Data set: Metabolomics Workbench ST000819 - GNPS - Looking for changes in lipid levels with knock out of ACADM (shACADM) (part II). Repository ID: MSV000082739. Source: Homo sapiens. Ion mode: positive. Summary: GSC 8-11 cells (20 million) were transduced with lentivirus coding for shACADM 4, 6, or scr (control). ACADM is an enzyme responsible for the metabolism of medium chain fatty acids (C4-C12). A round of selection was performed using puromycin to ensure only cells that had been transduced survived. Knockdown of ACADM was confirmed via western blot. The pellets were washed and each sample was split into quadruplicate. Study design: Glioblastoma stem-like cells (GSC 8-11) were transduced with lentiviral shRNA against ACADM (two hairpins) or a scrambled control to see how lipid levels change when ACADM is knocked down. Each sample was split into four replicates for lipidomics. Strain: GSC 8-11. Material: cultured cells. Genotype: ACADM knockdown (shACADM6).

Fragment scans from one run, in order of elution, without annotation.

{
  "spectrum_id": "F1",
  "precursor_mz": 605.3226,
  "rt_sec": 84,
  "ions": [[59.0640, 6], [177.1264, 9], [178.1300, 5], [207.1006, 11], [208.1058, 6], [263.1633, 17], [264.1686, 16], [389.3051, 71], [476.2419, 9], [532.3020, 7], [570.3174, 5], [588.3293, 22], [588.3639, 6], [605.3264, 100]]
}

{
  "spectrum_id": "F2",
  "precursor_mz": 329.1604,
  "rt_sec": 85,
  "ions": [[59.0650, 19], [98.9846, 77], [129.0200, 15], [174.9914, 54], [176.9924, 17], [185.0826, 15], [187.1097, 100], [213.1238, 36], [226.2526, 39], [227.1385, 28], [251.0034, 44], [252.9945, 63], [294.2139, 29], [312.2171, 20]]
}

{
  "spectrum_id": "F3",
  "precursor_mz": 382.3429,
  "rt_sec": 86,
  "ions": [[59.0637, 30], [85.0391, 1], [88.1121, 4], [132.1350, 2], [149.0230, 5], [253.2520, 2], [319.2957, 2], [336.3245, 4], [341.2177, 3], [347.2179, 7], [347.2615, 3], [365.2343, 7], [365.3051, 2], [382.3397, 100]]
}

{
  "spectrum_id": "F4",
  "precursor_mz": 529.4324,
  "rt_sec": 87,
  "ions": [[59.0644, 11], [102.0540, 5], [244.1901, 1], [313.2708, 15], [313.3116, 1], [340.2939, 5], [387.2842, 5], [388.2924, 41], [471.3739, 9], [476.2791, 1], [494.2906, 14], [511.2986, 6], [512.2958, 21], [529.4319, 100]]
}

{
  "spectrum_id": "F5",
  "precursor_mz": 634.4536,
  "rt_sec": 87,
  "ions": [[88.1133, 2], [133.0853, 2], [177.1088, 2], [184.0698, 1], [221.1375, 1], [247.2046, 1], [291.2317, 4], [335.2556, 2], [418.3004, 3], [491.2770, 2], [529.3593, 1], [617.3234, 2], [617.4227, 18], [634.4511, 100]]
}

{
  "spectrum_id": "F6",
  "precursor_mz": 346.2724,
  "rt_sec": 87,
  "ions": [[98.9857, 12], [174.9899, 6], [176.9925, 3], [187.1122, 10], [250.9976, 5], [252.9935, 9], [269.1893, 4], [297.1722, 2], [305.2435, 2], [329.0063, 28], [329.0872, 4], [329.2120, 20], [329.2625, 4], [346.2737, 100]]
}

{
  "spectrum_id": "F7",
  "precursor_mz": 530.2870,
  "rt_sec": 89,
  "ions": [[59.0647, 4], [103.0388, 4], [157.0516, 2], [203.1767, 2], [269.2243, 3], [314.2792, 3], [330.2772, 2], [389.2691, 72], [448.3401, 2], [472.3842, 3], [495.2906, 3], [512.3008, 2], [513.3146, 2], [530.2889, 100]]
}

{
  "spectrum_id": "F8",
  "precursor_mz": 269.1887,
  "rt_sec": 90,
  "ions": [[115.0564, 6], [121.1001, 11], [145.1040, 5], [171.0803, 59], [186.9977, 15], [189.1641, 6], [193.1018, 6], [197.1037, 6], [199.0733, 8], [211.1086, 8], [213.1292, 100], [215.1850, 20], [227.1439, 42], [251.2018, 27]]
}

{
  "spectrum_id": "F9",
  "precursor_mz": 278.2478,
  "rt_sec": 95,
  "ions": [[89.0618, 7], [95.0900, 8], [98.9764, 31], [107.0721, 15], [121.1003, 6], [145.1029, 8], [158.0128, 100], [195.0570, 6], [218.0333, 7], [218.0690, 9], [243.0778, 7], [243.2106, 9], [261.2408, 66], [278.2496, 53]]
}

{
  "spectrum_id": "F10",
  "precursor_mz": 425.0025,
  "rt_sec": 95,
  "ions": [[216.9683, 48], [240.1566, 100], [304.9579, 14], [408.3502, 33]]
}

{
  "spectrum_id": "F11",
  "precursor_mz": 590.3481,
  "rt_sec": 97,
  "ions": [[88.0813, 2], [88.1129, 26], [119.0891, 1], [133.0832, 1], [291.2346, 1], [391.3108, 1], [447.2655, 1], [503.2376, 2], [510.4434, 1], [529.1631, 1], [530.2007, 1], [530.3438, 1], [573.3918, 5], [590.3470, 100]]
}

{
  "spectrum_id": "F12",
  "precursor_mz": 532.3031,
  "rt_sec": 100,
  "ions": [[146.9814, 4], [327.2864, 6], [332.2958, 2], [391.2841, 100], [473.2643, 19]]
}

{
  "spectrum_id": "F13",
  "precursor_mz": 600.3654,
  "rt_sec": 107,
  "ions": [[89.0613, 1], [124.9970, 1], [133.0870, 1], [177.1108, 1], [184.0730, 33], [327.2009, 1], [415.2527, 6], [532.3186, 1], [539.2053, 5], [583.3481, 1], [583.4301, 1], [600.3656, 100]]
}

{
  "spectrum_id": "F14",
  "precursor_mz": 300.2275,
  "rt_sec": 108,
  "ions": [[186.9897, 5], [247.2374, 5], [252.2685, 13], [264.2682, 7], [265.1719, 7], [265.1870, 7], [265.2164, 9], [265.2500, 8], [282.2790, 100], [283.1761, 24], [283.1925, 15], [283.2307, 13], [283.2610, 13], [300.2303, 72]]
}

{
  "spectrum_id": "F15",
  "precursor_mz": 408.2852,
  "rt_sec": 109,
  "ions": [[59.0651, 3], [102.1267, 1], [149.0230, 16], [155.0191, 2], [167.0466, 1], [195.1187, 3], [195.1270, 3], [251.0473, 2], [279.1545, 2], [292.1657, 6], [356.9380, 1], [391.2867, 15], [391.3351, 3], [408.2877, 100]]
}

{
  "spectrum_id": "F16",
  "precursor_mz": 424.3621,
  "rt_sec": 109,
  "ions": [[71.0892, 2], [89.0612, 3], [98.9845, 2], [133.0866, 4], [155.0100, 33], [239.1486, 12], [253.2501, 8], [407.2554, 100], [407.3380, 26], [424.3629, 31]]
}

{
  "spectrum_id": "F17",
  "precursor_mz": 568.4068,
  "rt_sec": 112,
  "ions": [[104.1079, 3], [184.0732, 12], [492.3453, 8], [510.3559, 100], [568.4097, 14]]
}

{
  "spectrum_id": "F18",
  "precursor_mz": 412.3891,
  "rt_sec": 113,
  "ions": [[59.0633, 40], [69.0710, 1], [83.0869, 2], [143.1438, 2], [214.1764, 3], [228.1962, 5], [242.2129, 4], [256.2271, 2], [319.2960, 3], [324.3295, 7], [336.3254, 7], [352.3227, 11], [354.3376, 8], [412.3895, 100]]
}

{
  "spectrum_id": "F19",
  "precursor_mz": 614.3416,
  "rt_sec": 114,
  "ions": [[104.1075, 4], [327.2907, 2], [451.2218, 21], [473.2652, 28], [532.3367, 100], [552.2947, 2], [554.3196, 14], [597.4557, 4], [614.3354, 84]]
}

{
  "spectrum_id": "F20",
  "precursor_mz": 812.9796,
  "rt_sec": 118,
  "ions": [[104.1075, 3], [473.2659, 15], [510.3604, 2], [511.3569, 3], [516.3702, 1], [532.3373, 64], [533.3412, 2], [812.9818, 100]]
}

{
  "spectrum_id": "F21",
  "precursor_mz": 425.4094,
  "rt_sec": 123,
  "ions": [[59.0610, 2], [74.0985, 42], [88.1148, 3], [239.1497, 9], [240.1482, 8], [327.2784, 2], [335.2878, 2], [352.3216, 23], [384.1988, 3], [407.2859, 2], [408.2539, 2], [408.3374, 8], [423.9086, 4], [425.4108, 100]]
}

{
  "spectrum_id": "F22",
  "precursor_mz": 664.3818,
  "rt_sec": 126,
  "ions": [[105.0705, 3], [259.1709, 3], [265.1070, 4], [295.1186, 5], [399.1786, 2], [407.2424, 2], [471.2383, 2], [517.2254, 12], [527.2986, 6], [535.2335, 19], [573.2815, 3], [591.2955, 5], [647.3581, 100], [664.3846, 97]]
}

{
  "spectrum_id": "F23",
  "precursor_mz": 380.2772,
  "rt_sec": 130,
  "ions": [[81.0201, 9], [150.0880, 5], [164.1047, 7], [178.1206, 6], [192.1357, 5], [193.1435, 27], [221.1752, 35], [222.1463, 47], [238.1425, 14], [250.1783, 44], [266.1728, 17], [334.2732, 18], [378.2618, 17], [380.2786, 100]]
}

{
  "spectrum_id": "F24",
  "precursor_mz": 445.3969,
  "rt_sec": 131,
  "ions": [[59.0627, 9], [88.0772, 13], [88.1136, 85], [133.1394, 2], [185.1173, 3], [316.1809, 2], [385.1932, 3], [385.2108, 3], [385.2570, 5], [427.3645, 2], [428.3753, 8], [445.3981, 100]]
}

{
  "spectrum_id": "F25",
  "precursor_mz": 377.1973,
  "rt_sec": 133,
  "ions": [[98.9706, 3], [135.1154, 2], [136.1198, 2], [217.1564, 1], [217.1764, 1], [218.1659, 2], [256.9640, 27], [295.1963, 32], [317.1838, 12], [335.1813, 2], [336.2185, 4], [360.2340, 4], [360.3126, 3], [377.1986, 100]]
}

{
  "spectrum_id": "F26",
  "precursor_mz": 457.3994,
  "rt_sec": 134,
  "ions": [[100.1134, 24], [279.2076, 5], [295.1973, 44], [296.1989, 100], [313.2021, 8], [337.2257, 15], [355.2187, 21], [356.2174, 38], [396.2459, 7], [397.1955, 6], [397.2486, 9], [397.2887, 5], [416.2441, 7], [457.3974, 57]]
}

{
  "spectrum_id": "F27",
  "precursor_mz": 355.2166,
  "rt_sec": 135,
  "ions": [[295.1928, 100], [313.1992, 4], [338.3440, 11], [355.2180, 21]]
}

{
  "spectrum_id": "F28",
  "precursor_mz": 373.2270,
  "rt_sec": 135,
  "ions": [[59.0648, 27], [88.1108, 11], [215.1365, 25], [264.2407, 21], [271.9439, 12], [295.1932, 100], [313.2018, 12], [338.2880, 42], [355.2099, 21], [355.2263, 11], [355.3064, 29], [356.1115, 31], [356.1683, 22], [356.3104, 31]]
}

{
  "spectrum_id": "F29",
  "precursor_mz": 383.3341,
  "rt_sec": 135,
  "ions": [[59.0633, 1], [81.0737, 2], [88.1214, 1], [151.1492, 1], [157.1012, 1], [172.9751, 1], [301.0760, 2], [301.2093, 20], [322.9911, 1], [323.2245, 1], [325.2770, 1], [325.2899, 3], [366.3558, 2], [383.3312, 100]]
}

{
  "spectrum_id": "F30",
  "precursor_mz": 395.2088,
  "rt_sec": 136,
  "ions": [[59.0661, 8], [89.0621, 15], [124.9920, 8], [170.9973, 7], [195.1243, 31], [231.1027, 8], [295.1888, 14], [295.1977, 43], [313.1628, 59], [335.2019, 8], [354.1973, 13], [377.1904, 18], [377.2088, 50], [378.3284, 100]]
}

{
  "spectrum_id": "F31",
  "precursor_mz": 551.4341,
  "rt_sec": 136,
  "ions": [[59.0650, 4], [184.0744, 36], [185.0682, 9], [240.2371, 2], [295.1943, 65], [431.1278, 14], [447.1801, 9], [483.4241, 3], [491.1741, 31], [491.2648, 15], [534.2770, 6], [534.5315, 6], [551.4312, 100]]
}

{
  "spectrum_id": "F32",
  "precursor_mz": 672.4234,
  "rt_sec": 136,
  "ions": [[133.0872, 2], [146.9810, 1], [177.1126, 2], [285.2772, 2], [295.1923, 2], [329.3055, 1], [489.3552, 17], [552.4162, 1], [552.4390, 1], [568.1266, 1], [612.2050, 1], [613.3466, 24], [655.5049, 8], [672.4221, 100]]
}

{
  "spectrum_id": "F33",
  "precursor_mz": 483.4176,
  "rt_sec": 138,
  "ions": [[132.1365, 6], [208.1652, 4], [226.1794, 5], [230.2489, 4], [240.2319, 78], [258.2430, 5], [341.3044, 10], [342.3081, 100], [466.3864, 15], [483.4146, 84]]
}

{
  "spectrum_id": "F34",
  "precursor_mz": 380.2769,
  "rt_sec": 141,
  "ions": [[81.0210, 15], [94.0276, 9], [150.0877, 10], [164.1058, 9], [178.1203, 14], [192.1345, 12], [193.1428, 63], [221.1736, 47], [222.1459, 77], [238.1409, 20], [250.1775, 47], [266.1723, 17], [334.2736, 29], [380.2774, 100]]
}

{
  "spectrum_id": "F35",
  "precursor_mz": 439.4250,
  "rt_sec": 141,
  "ions": [[88.0773, 9], [88.1133, 79], [133.0877, 7], [235.1727, 5], [239.1514, 23], [240.1535, 12], [321.2108, 7], [352.3120, 9], [352.3295, 6], [380.2601, 5], [421.3597, 5], [422.3366, 5], [422.3692, 10], [439.4295, 100]]
}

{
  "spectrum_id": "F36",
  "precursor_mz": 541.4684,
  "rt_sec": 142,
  "ions": [[59.0621, 4], [102.0577, 10], [222.1476, 2], [240.2303, 2], [327.2038, 4], [328.1977, 3], [437.1880, 12], [481.1699, 2], [481.2132, 2], [483.4164, 8], [523.3434, 3], [524.3332, 22], [524.4202, 9], [541.4636, 100]]
}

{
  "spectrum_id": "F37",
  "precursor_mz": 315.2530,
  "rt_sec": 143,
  "ions": [[59.0628, 46], [88.1138, 32], [121.1014, 17], [139.1118, 30], [172.0966, 15], [185.1168, 60], [241.1725, 34], [241.1886, 20], [242.1887, 18], [255.2306, 18], [256.2642, 100], [262.2270, 16], [280.2378, 71], [298.2483, 55]]
}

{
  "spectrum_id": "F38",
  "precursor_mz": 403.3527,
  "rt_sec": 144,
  "ions": [[88.1134, 2], [135.1160, 3], [153.1238, 2], [183.1364, 3], [199.1316, 3], [200.1618, 6], [216.1599, 4], [216.2206, 3], [228.1951, 2], [244.1895, 2], [343.2040, 3], [358.2845, 2], [385.3069, 2], [403.3547, 100]]
}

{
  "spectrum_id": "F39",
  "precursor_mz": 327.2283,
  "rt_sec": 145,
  "ions": [[59.0671, 10], [98.9854, 27], [152.0624, 16], [153.0696, 8], [174.9916, 18], [215.0243, 20], [229.1059, 8], [233.0356, 11], [250.9988, 32], [251.0462, 17], [282.2765, 32], [309.3008, 9], [310.1889, 17], [327.2296, 100]]
}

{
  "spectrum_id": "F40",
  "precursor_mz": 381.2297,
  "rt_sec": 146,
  "ions": [[81.0211, 10], [94.0271, 11], [178.1210, 8], [193.1435, 40], [194.1467, 48], [222.1456, 36], [223.1496, 52], [238.1392, 14], [239.1469, 15], [271.2480, 8], [321.2101, 100], [322.2079, 11], [335.2780, 21], [381.2280, 16]]
}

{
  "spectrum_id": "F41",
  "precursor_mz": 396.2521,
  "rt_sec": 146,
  "ions": [[88.1177, 3], [194.0945, 4], [209.1158, 45], [237.1076, 6], [238.1204, 15], [282.1022, 3], [287.2323, 3], [295.2082, 6], [313.1972, 3], [336.1848, 6], [379.3002, 4], [379.3105, 4], [379.3300, 3], [396.2511, 100]]
}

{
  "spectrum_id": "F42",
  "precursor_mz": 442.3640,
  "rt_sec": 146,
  "ions": [[59.0637, 38], [88.1127, 12], [89.1148, 1], [155.0064, 1], [321.2094, 5], [322.2114, 14], [327.2862, 5], [355.3436, 2], [382.2367, 4], [383.2991, 1], [407.2323, 1], [407.2603, 5], [425.3193, 1], [442.3660, 100]]
}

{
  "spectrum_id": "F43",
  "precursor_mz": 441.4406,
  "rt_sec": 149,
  "ions": [[88.0775, 5], [88.1140, 73], [321.2105, 34], [354.3378, 3], [381.2423, 5], [383.3126, 2], [424.3736, 1], [441.4425, 100]]
}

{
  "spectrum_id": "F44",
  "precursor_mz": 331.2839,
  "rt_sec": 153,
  "ions": [[57.0737, 15], [91.0569, 37], [92.0599, 32], [98.9860, 28], [149.0260, 62], [150.0280, 46], [205.0848, 25], [206.0911, 57], [239.2369, 18], [296.3013, 100], [313.1722, 23], [313.2744, 97], [314.1469, 64], [314.2972, 23]]
}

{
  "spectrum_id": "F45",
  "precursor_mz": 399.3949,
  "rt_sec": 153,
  "ions": [[177.1673, 4], [199.0720, 11], [212.2003, 7], [228.1944, 8], [290.2523, 7], [299.1604, 16], [319.3012, 18], [336.3243, 40], [337.3105, 12], [338.9625, 7], [354.3393, 100], [381.3168, 10], [382.3048, 7], [399.3936, 57]]
}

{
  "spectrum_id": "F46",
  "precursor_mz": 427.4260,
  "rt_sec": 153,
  "ions": [[59.0605, 8], [74.0986, 64], [88.1137, 2], [354.3391, 3], [369.3469, 2], [410.3893, 4], [427.4298, 100]]
}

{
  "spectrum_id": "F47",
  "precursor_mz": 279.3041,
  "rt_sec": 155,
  "ions": [[57.0739, 4], [69.0713, 4], [88.1120, 16], [98.9757, 87], [149.0223, 100], [158.9963, 71], [159.0328, 38], [173.0565, 4], [183.0350, 6], [201.0453, 93], [205.0852, 15], [219.0139, 7], [219.0542, 30], [219.0878, 9]]
}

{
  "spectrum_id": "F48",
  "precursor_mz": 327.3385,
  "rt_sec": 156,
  "ions": [[59.0625, 10], [98.9853, 21], [152.0611, 5], [153.0712, 9], [174.9919, 17], [209.1043, 6], [215.0258, 15], [226.1124, 5], [228.0931, 9], [250.9961, 15], [282.2793, 100], [310.2269, 6], [310.3145, 8], [327.3339, 88]]
}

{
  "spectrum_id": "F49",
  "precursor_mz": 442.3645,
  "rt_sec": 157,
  "ions": [[59.0634, 47], [88.1134, 15], [89.1156, 5], [297.2821, 2], [320.2290, 2], [321.2204, 2], [327.3004, 4], [337.3353, 2], [352.3235, 3], [407.2551, 5], [407.3479, 3], [410.3806, 3], [425.3166, 2], [442.3650, 100]]
}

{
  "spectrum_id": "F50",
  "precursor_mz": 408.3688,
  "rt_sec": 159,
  "ions": [[57.0741, 3], [71.0873, 3], [89.0608, 8], [133.0845, 6], [149.0218, 32], [151.0945, 3], [167.0334, 9], [195.1218, 19], [251.0414, 6], [362.2999, 3], [391.2080, 8], [391.2829, 19], [391.3421, 100], [408.3698, 39]]
}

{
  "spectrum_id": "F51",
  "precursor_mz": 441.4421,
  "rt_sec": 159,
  "ions": [[59.0624, 2], [88.0750, 4], [88.1133, 84], [321.2216, 3], [353.2686, 2], [354.3409, 5], [381.2436, 7], [383.3110, 4], [423.2968, 3], [441.4407, 100]]
}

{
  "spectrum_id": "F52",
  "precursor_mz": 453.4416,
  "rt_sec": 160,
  "ions": [[100.1138, 41], [133.0845, 4], [212.2044, 3], [239.1515, 10], [240.1499, 4], [336.3281, 11], [354.3379, 17], [361.2017, 9], [393.2220, 3], [393.2742, 8], [409.2209, 10], [436.3345, 5], [436.3704, 33], [453.4402, 100]]
}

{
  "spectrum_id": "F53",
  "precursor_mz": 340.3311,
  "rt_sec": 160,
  "ions": [[59.0642, 100], [88.1138, 4], [102.1295, 5], [193.1547, 2], [198.1848, 3], [263.1823, 4], [282.2791, 4], [305.2010, 4], [323.2116, 5], [340.3313, 62]]
}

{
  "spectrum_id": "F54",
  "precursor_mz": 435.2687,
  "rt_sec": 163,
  "ions": [[104.9931, 9], [154.1237, 7], [171.1477, 8], [301.2092, 3], [352.1900, 4], [353.2678, 100], [361.2238, 2], [375.2480, 18], [400.3177, 3], [417.2968, 5], [418.3757, 6], [435.2682, 53]]
}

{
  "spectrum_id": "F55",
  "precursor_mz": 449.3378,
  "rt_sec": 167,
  "ions": [[59.0633, 41], [213.1922, 2], [329.0276, 1], [362.1169, 2], [366.2068, 2], [386.3476, 5], [389.2027, 2], [414.2916, 2], [414.3501, 3], [431.3492, 2], [432.2953, 2], [432.3200, 2], [432.3612, 7], [449.3379, 100]]
}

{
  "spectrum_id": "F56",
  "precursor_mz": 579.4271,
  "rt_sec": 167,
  "ions": [[59.0588, 4], [133.0874, 5], [177.1094, 7], [199.1343, 4], [357.3330, 4], [458.1903, 4], [476.2070, 7], [512.2085, 3], [519.1571, 6], [519.2242, 4], [519.2537, 16], [543.2502, 3], [570.9109, 12], [579.4216, 100]]
}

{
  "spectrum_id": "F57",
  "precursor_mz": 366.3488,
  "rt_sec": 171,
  "ions": [[59.0631, 100], [88.1138, 14], [201.0446, 3], [279.0925, 40], [324.1977, 3], [349.1971, 2], [349.2449, 3], [349.3135, 2], [366.3480, 70]]
}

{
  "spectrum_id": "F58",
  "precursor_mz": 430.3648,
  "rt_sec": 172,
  "ions": [[59.0642, 23], [88.1117, 11], [102.1296, 5], [115.0766, 3], [185.1579, 5], [355.0705, 2], [367.3331, 9], [384.3417, 3], [395.3105, 3], [412.3470, 6], [413.2202, 6], [413.3318, 29], [413.3630, 3], [430.3669, 100]]
}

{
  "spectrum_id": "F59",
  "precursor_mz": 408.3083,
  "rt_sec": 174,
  "ions": [[81.0199, 12], [164.1039, 6], [178.1196, 8], [192.1360, 6], [206.1519, 10], [220.1668, 7], [221.1751, 64], [222.1821, 7], [248.1632, 6], [250.1781, 100], [266.1730, 38], [362.3033, 26], [406.2931, 26], [408.3089, 65]]
}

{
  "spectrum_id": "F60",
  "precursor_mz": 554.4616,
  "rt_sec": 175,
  "ions": [[89.0612, 3], [133.0839, 6], [207.0310, 4], [223.0631, 7], [266.9952, 6], [281.0520, 5], [297.0817, 3], [327.1976, 3], [343.3213, 2], [355.0711, 21], [371.1003, 34], [537.1523, 2], [537.4335, 35], [554.4609, 100]]
}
